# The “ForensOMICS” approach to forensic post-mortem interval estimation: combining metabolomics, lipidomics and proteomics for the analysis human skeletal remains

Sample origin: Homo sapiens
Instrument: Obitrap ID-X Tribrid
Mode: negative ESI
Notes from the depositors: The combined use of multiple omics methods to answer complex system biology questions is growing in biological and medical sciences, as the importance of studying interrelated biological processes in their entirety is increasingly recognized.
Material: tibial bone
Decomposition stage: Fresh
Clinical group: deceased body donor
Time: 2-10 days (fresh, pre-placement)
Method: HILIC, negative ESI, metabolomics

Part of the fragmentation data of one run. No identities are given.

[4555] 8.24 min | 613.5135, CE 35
99.9040	523
224.1857	540
266.9243	591
274.1897	581
339.4143	613
481.2976	999
528.2194	556
546.4700	542
584.8838	573
585.0466	608

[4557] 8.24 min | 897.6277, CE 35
112.9850	999
123.1603	425
141.1789	431
173.0120	563
224.2158	506
257.9489	534
771.6259	863

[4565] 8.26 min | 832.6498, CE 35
112.9849	62
168.0419	109
255.2310	102
281.2468	931
283.2624	263
508.3405	69
770.6232	57
772.5831	999
772.6422	280
786.4437	233

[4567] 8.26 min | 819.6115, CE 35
92.9036	25
104.8688	23
130.8841	36
154.1407	37
168.0420	176
215.0702	39
292.1393	48
303.3340	41
769.6189	999

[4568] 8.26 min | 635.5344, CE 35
237.0455	858
357.6870	862
407.2239	783
430.0017	999

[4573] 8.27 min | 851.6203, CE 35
99.1040	156
110.0403	215
120.9174	236
127.8270	185
133.1086	204
183.8416	238
322.7150	291
457.3358	347
673.3592	999
799.4779	361

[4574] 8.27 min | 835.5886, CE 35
125.0964	72
281.2467	153
428.7759	45
525.3796	46
699.5573	999
748.2755	49
775.5925	79
782.5888	53
789.4427	81
789.6109	422

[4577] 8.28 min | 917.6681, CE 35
212.1073	801
223.2691	859
286.3340	792
330.7018	892
374.3357	999
389.0565	938
420.4830	838
697.8372	930
749.5799	885
899.5530	954

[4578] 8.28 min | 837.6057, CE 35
110.0009	126
117.9751	112
179.0975	157
201.8932	144
413.8633	172
560.2987	152
621.4926	184
700.5640	297
701.5588	999
791.6134	598

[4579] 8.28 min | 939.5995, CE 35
112.9848	999
113.1423	95
205.9853	126
245.3054	124
246.9366	128
410.7451	148
423.9546	132
595.8286	142
743.6049	810
761.4224	404

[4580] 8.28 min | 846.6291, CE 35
127.0443	164
203.9364	267
280.7807	239
313.8977	272
403.7273	310
551.8789	241
644.9774	280
691.6191	321
796.6365	999
816.8979	269

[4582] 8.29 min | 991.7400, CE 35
112.9851	501
164.9260	339
185.9220	373
281.2465	999
293.2112	445
445.0479	377
494.0813	384
721.1910	320
734.4925	348
893.9152	354

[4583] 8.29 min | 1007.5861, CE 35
112.9847	999
151.8428	338
248.9588	439
289.8907	460
325.8138	382
486.1754	413
491.1923	548
551.1079	436

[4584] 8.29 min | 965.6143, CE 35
112.9848	963
150.9593	283
152.1447	239
180.9720	372
191.9840	306
255.2316	776
271.1973	320
769.6181	999

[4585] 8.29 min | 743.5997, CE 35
209.8228	248
299.0553	278
422.9944	287
433.1504	243
697.3802	999

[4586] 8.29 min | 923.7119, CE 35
112.9848	999
158.9739	132
164.9466	106
189.1070	94
272.1096	110
332.2180	120
377.1837	131
572.9985	138
795.6351	846
896.1772	123

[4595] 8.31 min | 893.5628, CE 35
397.6632	144
426.0476	141
447.2966	139
447.8489	153
474.3711	165
541.3531	137
583.3156	216
686.7903	149
849.8000	161
893.5616	999

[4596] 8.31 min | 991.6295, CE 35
112.9848	967
180.9724	154
281.2465	246
295.2264	176
336.2849	115
525.4921	117
527.6658	121
685.6310	126
795.6354	999
836.7601	118

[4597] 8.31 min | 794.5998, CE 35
168.0419	127
185.2056	58
220.1475	55
301.2162	72
326.7356	56
447.4692	56
451.5519	53
471.7575	55
578.7667	55
744.6082	999

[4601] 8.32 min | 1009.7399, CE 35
120.9006	569
141.0135	617
150.9265	726
181.8068	671
221.0602	770
242.2976	938
264.2525	813
470.1882	813
811.7438	999
829.1368	947

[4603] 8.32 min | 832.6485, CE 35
125.0963	83
255.2315	92
256.2349	40
281.2469	937
282.2505	32
283.2626	299
654.3467	36
764.6105	62
772.5829	999
786.4440	165

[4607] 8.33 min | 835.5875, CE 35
97.0650	30
123.0809	28
125.0963	550
187.0963	146
243.1219	59
261.1330	80
281.2467	619
525.3768	501
699.5568	364
789.6194	999

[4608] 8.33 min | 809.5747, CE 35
97.0652	35
125.0963	617
187.0963	161
243.1222	58
255.2314	309
261.1328	104
281.2468	329
499.3615	254
525.3771	244
763.6060	999

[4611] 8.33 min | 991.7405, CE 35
100.9183	34
112.9848	956
168.0418	66
180.9719	209
281.2468	334
293.2110	89
295.2263	119
396.6707	73
675.2733	72
795.6353	999

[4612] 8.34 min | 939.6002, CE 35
112.9848	999
180.9720	244
398.9867	180
437.7238	171
530.9858	172
629.3235	227
743.6018	580
761.4210	356
795.6349	682
893.6259	302

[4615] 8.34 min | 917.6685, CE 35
127.1613	684
157.9735	645
160.0795	709
196.9230	774
221.2754	999
242.8421	807
258.8119	739
370.8029	825
436.8105	940
632.2108	912

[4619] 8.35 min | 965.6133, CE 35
112.9849	966
181.0153	225
196.1807	230
245.1961	220
255.2318	999
255.7674	230
293.2107	252
357.7728	231
407.3067	229
769.6180	725

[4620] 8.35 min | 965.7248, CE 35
112.9849	999
153.1130	396
176.7912	382
180.9716	412
374.6950	401
432.7042	459
505.4586	406
638.9524	458
770.6252	836
826.2180	419

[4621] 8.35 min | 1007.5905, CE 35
112.8583	480
112.9848	999
123.0310	478
130.0465	531
258.1045	800

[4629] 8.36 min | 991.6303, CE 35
112.9848	999
180.9719	155
281.2469	436
293.2097	143
295.2260	104
297.2419	151
462.8582	92
574.0396	89
795.6354	795
815.4733	96

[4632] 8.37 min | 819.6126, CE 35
168.0418	145
381.1864	26
501.4700	28
502.8647	25
549.5607	25
769.5385	46
769.6187	999
815.9585	30

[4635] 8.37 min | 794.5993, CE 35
143.0905	259
177.0947	291
332.7857	285
335.2496	271
341.3869	258
396.1803	347
632.9944	290
719.1660	271
744.6077	999
771.2706	320

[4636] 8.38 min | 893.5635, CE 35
104.0332	265
120.9000	293
123.0409	307
148.9845	324
206.9162	428
331.1644	435
525.6414	486
607.6099	485
893.5620	999

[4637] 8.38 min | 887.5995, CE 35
102.9561	498
219.1427	286
303.9484	325
312.3879	310
590.3140	312
605.0135	329
659.2016	339
659.5566	346
769.6179	999

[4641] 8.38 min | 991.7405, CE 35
112.9848	922
168.0420	90
180.9720	227
281.2467	639
293.2111	272
295.2260	163
297.2411	175
577.3088	109
795.6341	999

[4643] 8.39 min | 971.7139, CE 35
111.8551	199
166.2104	287
182.1940	324
193.9568	325
281.2473	999
290.2388	326
308.9150	427
821.8140	413

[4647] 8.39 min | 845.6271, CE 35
168.0420	127
230.9914	52
256.8334	51
416.8556	59
490.4749	52
636.6099	51
679.3069	53
769.6185	67
796.6385	999
803.3729	65

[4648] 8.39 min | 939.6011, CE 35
312.3143	259
336.2105	284
360.9801	271
378.1099	309
382.8590	336
570.0280	298
714.1869	326
761.4200	999
846.4514	308
893.6235	464

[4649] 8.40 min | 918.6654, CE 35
115.0757	999
125.0964	503
196.1300	548
208.7626	657
217.0565	708
387.7766	699
608.5280	763
764.6134	930

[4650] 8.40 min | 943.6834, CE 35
255.2321	842
261.3182	511
281.2464	576
286.8875	593
287.1638	644
432.9565	604
595.7029	558
879.6674	999
890.0498	720
894.3462	586

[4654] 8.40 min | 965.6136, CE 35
112.9848	999
214.8235	134
250.7495	140
255.2320	314
281.2477	233
285.3113	135
323.7474	173
537.7120	160
769.6192	834
904.5459	149

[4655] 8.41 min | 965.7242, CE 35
112.9848	999
159.0775	186
223.2491	193
262.0272	184
408.1998	200
468.9811	200
538.5959	221
770.6249	691
790.5272	245

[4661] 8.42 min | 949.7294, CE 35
216.8927	807
244.1770	826
255.2316	999
291.2523	675
486.5902	693
529.0355	754
596.6863	743
864.1320	895
893.4486	679
915.5666	831

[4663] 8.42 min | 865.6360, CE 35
231.1933	113
284.3377	119
541.5951	124
549.1198	116
556.0097	132
643.9951	120
665.6088	112
687.4847	170
805.6373	162
819.5803	999

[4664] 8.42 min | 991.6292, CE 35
112.9848	999
281.2469	836
293.2106	416
297.2424	276
568.2164	264
795.6367	624
801.6802	264
895.2430	258
926.2572	292
950.5392	290

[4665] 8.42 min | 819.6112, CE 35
136.9445	35
168.0419	100
185.1770	38
188.9212	35
226.1756	40
303.8028	36
462.0849	41
678.0352	38
749.7857	51
769.6194	999

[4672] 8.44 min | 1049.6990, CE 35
112.9848	547
117.8662	660
137.8462	617
215.1925	763
291.8078	856
459.7458	787
491.0862	965
648.7439	999
728.0795	973
985.1350	849

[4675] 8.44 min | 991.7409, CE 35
112.9849	872
180.9714	179
195.0673	166
281.2466	999
293.2104	209
295.2258	260
491.5858	175
692.1854	234
795.6348	600
939.7491	173

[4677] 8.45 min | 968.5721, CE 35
112.9848	601
284.9285	691
306.3096	653
311.8811	667
438.6640	791
536.6000	843
628.7849	858
692.9543	865
832.5939	999
901.4896	774

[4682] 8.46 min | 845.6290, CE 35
102.9684	120
107.0376	107
217.8587	187
561.7290	212
601.7272	196
677.4680	203
735.4122	213
796.6389	999

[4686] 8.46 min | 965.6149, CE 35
112.9848	999
255.2314	963
255.9352	454
279.2317	687
281.2470	441
347.4117	442
600.9681	448
622.8640	443
627.5756	470
769.6182	620

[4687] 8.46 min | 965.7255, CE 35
112.9849	650
119.8611	535
127.1151	528
161.2122	597
195.9195	715
287.6967	811
448.3107	807
469.4222	873
499.6796	984
695.9977	999

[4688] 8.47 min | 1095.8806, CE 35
186.8479	716
247.1600	705
315.9037	906
350.9162	765
369.0957	734
411.9573	898
500.1393	937
592.1357	840
818.8746	890
893.5662	999

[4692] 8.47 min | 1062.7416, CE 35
170.2198	926
179.2077	721
257.9779	900
280.3342	843
348.3109	790
349.1401	805
441.7170	871
495.7892	896
692.6096	983
764.6063	999

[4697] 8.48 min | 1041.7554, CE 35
270.9012	908
353.7924	852
355.4233	877
388.4250	843
408.9445	845
420.9645	915
482.1070	999
620.4257	984
674.8760	966
678.8337	911

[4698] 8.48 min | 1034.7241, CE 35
109.1071	108
112.9849	130
123.9279	148
136.8627	115
142.1304	130
163.1340	134
418.0771	172
726.6570	181
989.7280	999

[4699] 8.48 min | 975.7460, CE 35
243.0299	715
261.8050	718
281.2462	999
338.2351	736
479.0925	709
687.2871	730
790.6251	893
811.1940	818
910.4053	676
965.8475	788

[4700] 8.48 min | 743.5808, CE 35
114.9349	107
121.9133	136
143.9663	145
147.9030	156
285.7904	183
289.9571	176
317.8732	196
595.7040	234
697.3812	999
709.8024	206

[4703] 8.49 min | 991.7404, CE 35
112.9848	365
252.2593	203
279.2323	341
281.2466	999
293.2101	343
295.2260	300
517.6855	186
781.0687	230
795.6369	453
796.3041	195

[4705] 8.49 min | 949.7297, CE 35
97.9488	485
100.0377	576
183.0608	719
223.7554	899
434.8788	999
